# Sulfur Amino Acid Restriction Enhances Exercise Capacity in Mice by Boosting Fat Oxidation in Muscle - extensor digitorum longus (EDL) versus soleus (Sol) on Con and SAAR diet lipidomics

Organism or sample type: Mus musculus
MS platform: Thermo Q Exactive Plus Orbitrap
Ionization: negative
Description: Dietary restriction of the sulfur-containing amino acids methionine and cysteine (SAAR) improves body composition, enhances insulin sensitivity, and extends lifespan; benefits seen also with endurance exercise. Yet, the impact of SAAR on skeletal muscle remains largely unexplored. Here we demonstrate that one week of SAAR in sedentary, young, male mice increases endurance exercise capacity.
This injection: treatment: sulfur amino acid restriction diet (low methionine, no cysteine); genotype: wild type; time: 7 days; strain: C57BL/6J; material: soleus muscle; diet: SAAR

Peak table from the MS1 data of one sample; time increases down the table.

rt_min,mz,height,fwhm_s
17.68,709.600,2.0e5,6
17.68,749.493,1.8e5,33
17.68,845.832,1.5e5,11
17.70,754.694,5.5e5,11
17.70,879.730,3.8e5,18
17.70,780.709,1.9e5,14
17.70,784.705,1.5e5,15
17.72,905.701,2.6e5,17
17.72,855.686,1.7e5,10
17.75,591.609,6.6e5,40
17.75,680.659,3.5e5,10
17.75,864.804,3.3e5,10
17.75,837.786,1.9e5,8
17.75,640.590,1.3e5,24
17.77,801.807,8.1e5,11
17.77,974.728,8.0e5,13
17.77,929.745,5.2e5,21
17.77,617.625,2.2e5,10
17.77,752.678,1.4e5,14
17.79,698.626,2.7e5,10
17.79,725.642,2.1e5,10
17.79,662.645,1.3e5,11
17.82,798.395,5.3e5,13
17.82,726.562,3.7e5,11
17.82,881.701,2.5e5,22
17.82,922.401,2.1e5,11
17.82,760.310,1.8e5,7
17.84,905.745,6.5e5,22
17.86,959.752,3.1e5,14
17.86,958.740,2.2e5,17
17.89,955.761,6.2e5,14
17.89,897.696,6.2e5,14
17.89,908.720,2.6e5,35
17.89,787.791,1.4e5,28
17.93,794.727,1.3e5,15
17.96,639.631,3.4e5,21
17.96,768.710,3.0e5,11
17.96,798.720,2.6e5,11
17.96,776.436,2.1e5,8
17.96,838.752,1.5e5,10
17.96,811.734,1.3e5,18
17.96,491.484,1.3e5,14
17.98,760.291,2.1e5,6
18.00,694.673,7.2e5,10
18.00,931.760,6.1e5,24
18.00,873.864,2.7e5,13
18.05,913.896,1.9e5,10
18.05,995.752,1.4e5,31
18.05,633.620,1.3e5,24
18.05,792.632,1.2e5,7
18.07,619.641,9.3e5,36
18.07,736.683,9.1e5,8
18.07,976.743,7.4e5,14
18.07,907.714,2.5e5,43
18.07,881.745,2.4e5,18
18.10,932.764,4.4e5,21
18.10,657.597,2.4e5,26
18.10,760.280,1.9e5,10
18.12,923.752,4.6e5,26
18.12,757.647,1.4e5,91
18.12,832.742,1.4e5,7
18.14,899.712,1.4e5,10
18.17,907.761,8.4e5,13
18.17,957.776,5.6e5,21
18.17,981.859,3.0e5,11
18.17,808.741,1.8e5,11
18.17,951.779,1.6e5,15
18.19,860.513,5.0e5,10
18.19,605.624,3.5e5,43
18.19,999.783,1.8e5,22
18.21,782.725,5.1e5,11
18.21,738.699,4.8e5,10
18.21,883.717,4.3e5,17
18.21,933.729,2.9e5,25
18.21,927.729,2.9e5,14
18.21,930.705,1.7e5,17
18.21,780.709,1.3e5,19
18.24,950.775,5.7e5,17
18.24,843.854,4.8e5,13
18.24,823.624,4.5e5,85
18.24,724.487,3.2e5,14
18.24,353.201,3.2e5,105
18.24,926.731,3.0e5,15
18.24,748.989,2.7e5,17
18.24,790.632,2.1e5,64
18.24,879.832,2.0e5,11
18.24,929.699,1.8e5,11
18.24,723.480,1.7e5,19
18.24,993.790,1.5e5,99
18.24,698.606,1.5e5,71
18.24,962.769,1.3e5,17
18.24,982.777,1.3e5,29
18.24,857.703,1.3e5,14
18.24,772.485,1.3e5,18
18.24,758.683,1.3e5,8
18.26,697.534,7.8e5,8
18.26,933.776,7.6e5,14
18.26,718.575,6.2e5,74
18.26,909.732,5.7e5,11
18.26,778.594,4.8e5,26
18.26,953.744,3.7e5,21
18.26,505.499,3.5e5,10
18.26,906.851,3.2e5,8
18.26,377.086,2.8e5,29
18.26,753.579,2.6e5,151
18.26,797.382,2.4e5,18
18.26,935.744,2.4e5,26
18.26,490.302,2.3e5,64
18.26,662.913,1.6e5,89
18.26,686.570,1.5e5,67
18.26,769.351,1.4e5,22
18.26,796.593,1.3e5,32
18.28,726.638,7.0e5,74
18.28,997.764,4.7e5,98
18.28,936.751,3.5e5,14
18.28,959.791,3.2e5,17
18.28,463.283,3.0e5,22
18.28,966.763,3.0e5,25
18.28,747.480,2.4e5,21
18.28,655.617,2.0e5,14
18.28,682.638,2.0e5,25
18.28,774.638,1.5e5,66
18.28,879.686,1.5e5,18
18.30,625.450,2.9e5,17
18.30,995.790,2.3e5,22
18.30,981.772,2.0e5,25
18.30,659.551,1.7e5,85
18.30,659.672,1.6e5,22
18.30,731.612,1.6e5,75
18.30,223.134,1.5e5,39
18.30,750.700,1.2e5,8
18.33,826.426,6.7e5,10
18.33,977.797,2.6e5,20
18.33,950.433,2.6e5,8
18.33,978.755,2.3e5,33
18.33,250.054,1.3e5,128
18.33,771.981,1.2e5,38
18.40,976.790,5.6e5,17
18.42,681.678,2.7e5,29
18.42,915.912,2.6e5,11
18.42,683.595,2.3e5,75
18.42,905.701,2.1e5,24
18.44,796.740,3.3e5,11
18.44,667.662,2.1e5,20
18.44,752.717,2.0e5,10
18.44,932.720,1.9e5,29
18.44,804.465,1.5e5,8
18.44,834.758,1.5e5,10
18.47,909.773,1.3e5,31
18.49,762.633,7.0e5,28
18.49,699.645,1.4e5,22
18.51,590.286,2.6e5,8
18.54,860.772,1.5e5,13
18.56,935.792,4.5e5,11
18.56,764.714,2.0e5,11
18.58,911.748,3.5e5,8
18.58,662.691,3.2e5,38
18.58,635.563,1.5e5,10
18.61,829.591,2.7e5,8
18.61,938.766,2.3e5,10
18.61,836.774,1.8e5,17
18.63,639.465,6.1e5,15
18.63,961.807,2.0e5,15
18.65,633.656,5.2e5,39
18.65,810.757,3.6e5,11
18.65,888.543,3.0e5,10
18.68,885.901,4.0e5,13
18.68,396.146,1.4e5,59
18.70,647.672,3.5e5,25
18.70,766.731,3.4e5,11
18.70,758.965,1.5e5,8
18.70,410.162,1.3e5,45
18.70,871.886,1.3e5,14
18.72,661.687,6.4e5,38
18.72,676.707,2.4e5,40
18.75,725.565,9.2e5,10
18.75,507.515,9.0e5,15
18.75,533.530,1.4e5,15
18.75,383.144,1.4e5,35
18.79,957.959,1.8e5,13
18.79,807.630,1.3e5,11
18.82,854.457,4.9e5,11
18.82,965.759,3.0e5,20
18.82,978.465,1.6e5,13
18.82,819.650,1.3e5,138
18.84,739.520,2.4e5,8
18.86,862.788,1.5e5,24
18.89,864.577,6.0e5,6
18.89,788.523,2.7e5,8
18.89,321.211,1.9e5,74
18.89,824.772,1.7e5,15
18.89,868.563,1.7e5,42
18.89,684.602,1.5e5,14
18.89,766.540,1.3e5,63
18.89,455.203,1.3e5,31
18.91,653.481,6.4e5,17
18.91,833.643,3.4e5,11
18.91,723.723,2.8e5,26
18.91,709.709,2.3e5,26
18.91,780.748,1.9e5,19
18.91,795.592,1.7e5,25
18.91,843.709,1.7e5,14
18.91,733.567,1.7e5,81
18.91,337.206,1.5e5,131
18.91,337.311,1.4e5,216
18.91,464.287,1.4e5,67
18.91,469.284,1.4e5,77
18.91,369.128,1.3e5,61
18.93,413.155,3.1e5,70
18.93,453.205,2.8e5,47
18.93,501.206,2.3e5,43
18.93,455.166,1.7e5,72
18.93,441.265,1.7e5,40
18.93,729.678,1.6e5,10
18.93,693.554,1.5e5,59
18.96,535.546,5.4e5,26
18.98,468.282,3.1e5,77
19.00,412.161,2.7e5,72
19.00,869.725,2.1e5,17
19.02,927.947,2.4e5,15
19.02,933.675,2.2e5,11
19.02,724.726,1.7e5,28
19.05,859.658,8.7e5,10
19.05,838.788,1.8e5,10
19.07,411.158,9.7e5,75
19.07,693.532,8.3e5,8
19.07,883.660,3.4e5,17
19.07,794.762,2.5e5,8
19.07,598.517,1.8e5,43
19.09,689.719,2.7e5,29
19.09,809.644,1.9e5,6
19.09,740.591,1.3e5,112
19.09,933.774,1.3e5,7
19.12,667.497,3.7e5,15
19.14,549.562,9.4e5,25
19.14,909.675,9.0e5,15
19.14,691.556,5.3e5,43
19.14,675.704,4.4e5,40
19.14,959.691,2.5e5,10
19.14,626.549,1.6e5,78
19.16,835.660,7.7e5,8
19.16,690.722,1.6e5,29
19.16,909.725,1.3e5,13
19.19,845.725,4.2e5,15
19.19,804.367,2.4e5,20
19.21,717.750,3.9e5,33
19.21,806.364,1.8e5,20
19.23,909.506,5.5e5,13
19.23,938.709,4.7e5,28
19.26,871.741,5.3e5,14
19.26,935.735,2.7e5,22
19.26,692.560,2.2e5,42
19.28,935.690,8.9e5,11
19.28,703.735,5.2e5,33
19.28,885.720,2.2e5,11
19.28,765.771,2.1e5,26
19.28,959.735,1.8e5,10
19.28,805.370,1.3e5,15
19.33,719.617,1.7e5,57
19.33,751.756,1.5e5,26
19.33,769.351,1.4e5,42
19.33,671.587,1.3e5,33
19.35,699.619,6.8e5,43
19.35,897.756,1.8e5,13
19.37,961.706,5.8e5,8
19.37,563.578,3.6e5,15
19.37,571.498,1.5e5,33
19.37,209.155,1.4e5,107
19.40,911.736,7.4e5,10
19.40,989.803,1.8e5,14
19.40,988.724,1.4e5,7
19.42,985.751,1.9e5,8
19.49,940.725,3.8e5,13
19.51,837.675,1.7e5,8
19.51,731.765,1.7e5,38
19.51,395.228,1.6e5,46
19.54,423.260,1.3e5,39
19.58,863.691,7.7e5,8
19.58,887.735,5.8e5,10
19.58,937.700,5.0e5,31
19.58,577.593,4.4e5,17
19.58,961.751,4.3e5,10
19.58,873.756,3.1e5,15
19.58,745.781,3.0e5,36
19.58,759.796,2.0e5,45
19.63,733.628,1.1e6,8
19.63,934.565,5.8e5,10
19.63,407.193,1.4e5,70
19.65,963.722,3.4e5,8
19.65,987.766,3.4e5,10
19.68,491.340,1.3e5,61
19.70,219.855,1.7e5,89
19.70,292.025,1.4e5,96
19.72,449.293,2.3e5,74
19.72,217.108,2.2e5,77
19.75,221.852,1.7e5,81
19.77,341.234,1.4e5,105
19.77,329.234,1.3e5,92
19.77,517.265,1.3e5,73
19.79,942.739,3.2e5,13
19.79,507.281,1.5e5,73
19.79,451.256,1.4e5,63
19.79,419.193,1.3e5,71
19.82,431.229,3.5e5,66
19.82,699.602,2.5e5,36
19.82,214.145,1.7e5,78
19.82,207.031,1.7e5,74
19.82,467.250,1.5e5,68
19.82,445.208,1.5e5,80
19.82,476.338,1.3e5,39
19.84,591.609,1.7e5,14
19.84,459.224,1.4e5,63
19.89,939.721,3.0e5,8
19.91,865.707,5.2e5,8
19.91,889.751,5.2e5,10
19.91,963.766,3.4e5,10
19.91,941.731,2.2e5,10
19.91,461.240,2.0e5,68
19.91,445.244,1.8e5,67
19.91,493.266,1.6e5,61
19.91,363.252,1.4e5,81
19.91,491.250,1.3e5,63
19.91,339.291,1.3e5,67
19.91,355.177,1.3e5,93
19.91,431.193,1.3e5,73
19.93,391.198,2.3e5,64
19.93,447.224,2.1e5,64
19.93,419.229,1.7e5,46
19.93,505.266,1.7e5,67
19.93,966.742,1.4e5,13
19.93,269.103,1.3e5,125
19.93,317.197,1.2e5,63
19.95,337.236,9.2e5,75
19.95,431.337,7.7e5,63
19.95,387.203,2.7e5,64
19.95,283.192,2.1e5,88
19.95,989.781,2.1e5,11
19.95,415.234,2.0e5,66
19.95,433.245,1.8e5,64
19.95,389.219,1.7e5,64
19.95,479.323,1.6e5,63
19.95,749.988,1.5e5,43
19.95,479.250,1.5e5,70
19.95,533.297,1.5e5,60
19.95,443.229,1.3e5,78
19.98,891.722,9.7e5,11
19.98,233.155,7.7e5,73
19.98,241.108,4.0e5,71
19.98,405.213,2.5e5,60
19.98,403.198,2.4e5,73
19.98,375.181,2.4e5,70
19.98,209.067,2.2e5,57
19.98,461.313,2.1e5,64
19.98,253.093,2.1e5,38
19.98,331.177,2.1e5,68
19.98,475.255,2.0e5,42
19.98,235.134,1.5e5,70
19.98,447.260,1.4e5,61
19.98,333.192,1.3e5,66
19.98,401.182,1.3e5,89
20.00,341.109,4.3e5,67
20.00,437.208,2.5e5,59
20.00,405.286,2.0e5,57
20.00,449.240,1.9e5,68
20.00,375.202,1.8e5,64
20.00,393.268,1.5e5,64
20.00,503.286,1.3e5,64
20.02,317.161,4.3e5,61
20.02,345.156,2.9e5,71
20.02,357.192,2.5e5,68
20.02,432.340,2.4e5,63
20.02,489.270,2.0e5,64
20.02,275.150,2.0e5,68
20.02,962.596,1.8e5,14
20.02,433.208,1.8e5,63
20.02,371.208,1.6e5,63
20.02,747.989,1.6e5,38
20.02,415.198,1.6e5,60
20.02,421.209,1.5e5,61
20.02,429.213,1.5e5,68
20.02,227.165,1.5e5,85
20.02,463.256,1.4e5,63
20.02,519.280,1.4e5,66
20.02,489.235,1.4e5,71
20.02,459.261,1.3e5,61
20.02,421.299,1.3e5,64
20.05,249.150,5.8e5,75
20.05,329.161,3.8e5,71
20.05,373.187,3.0e5,70
20.05,748.988,2.8e5,42
20.05,389.182,2.5e5,68
20.05,347.171,2.4e5,66
20.05,430.341,2.0e5,61
20.05,491.287,1.6e5,67
20.05,523.276,1.3e5,67
20.07,761.660,1.1e6,8
20.07,487.255,1.4e5,64
20.07,700.605,1.4e5,18
20.07,234.158,1.3e5,68
20.07,235.974,1.3e5,59
